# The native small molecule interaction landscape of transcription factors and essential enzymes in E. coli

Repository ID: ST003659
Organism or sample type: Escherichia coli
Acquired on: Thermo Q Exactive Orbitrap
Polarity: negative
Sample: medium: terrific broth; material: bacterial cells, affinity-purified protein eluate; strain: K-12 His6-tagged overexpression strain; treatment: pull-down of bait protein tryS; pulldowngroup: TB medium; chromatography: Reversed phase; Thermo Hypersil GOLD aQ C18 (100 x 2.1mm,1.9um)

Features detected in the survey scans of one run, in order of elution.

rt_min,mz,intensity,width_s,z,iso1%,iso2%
0.53,275.880,9.0e3,13,-,-,-
0.55,158.992,1.4e4,19,-,-,-
0.55,270.252,1.2e4,10,-,-,-
0.55,277.144,1.1e4,42,-,-,-
0.55,135.080,1.1e4,18,-,-,-
0.55,157.013,1.1e4,31,-,-,-
0.57,297.134,1.3e4,27,-,-,-
0.60,149.079,1.3e4,35,-,-,-
0.60,144.991,1.1e4,13,-,-,-
0.62,107.049,1.3e4,35,-,-,-
0.62,239.201,1.2e4,39,-,-,-
0.62,193.107,1.0e4,10,-,-,-
0.64,285.271,1.2e4,30,-,-,-
0.66,123.055,1.2e4,13,-,-,-
0.66,190.980,9.2e3,13,-,-,-
0.70,134.024,1.4e4,17,-,-,-
0.70,283.228,1.2e4,18,-,-,-
0.70,172.974,1.1e4,13,-,-,-
0.70,157.068,1.0e4,12,-,-,-
0.72,241.976,5.1e4,32,-,-,-
0.72,166.983,1.4e4,35,-,-,-
0.72,225.076,1.0e4,12,-,-,-
0.75,286.002,3.1e4,26,-,-,-
0.75,124.990,1.5e4,39,-,-,-
0.75,208.934,1.2e4,15,-,-,-
0.75,265.144,1.1e4,9,-,-,-
0.75,216.033,1.1e4,22,-,-,-
0.77,151.987,1.1e4,26,-,-,-
0.77,244.985,1.0e4,8,-,-,-
0.79,196.082,1.4e4,46,-,-,-
0.79,161.063,1.1e4,18,-,-,-
0.79,281.139,1.0e4,6,-,-,-
0.79,160.068,9.5e3,9,-,-,-
0.83,390.831,1.3e4,14,-,-,-
0.85,244.874,3.9e4,39,-,-,-
0.85,284.867,3.2e4,26,-,-,-
0.85,558.780,2.0e4,9,-,-,-
0.85,350.870,1.7e4,5,-,-,-
0.87,216.903,5.7e4,4,-,-,-
0.91,177.039,1.4e5,5,-,-,-
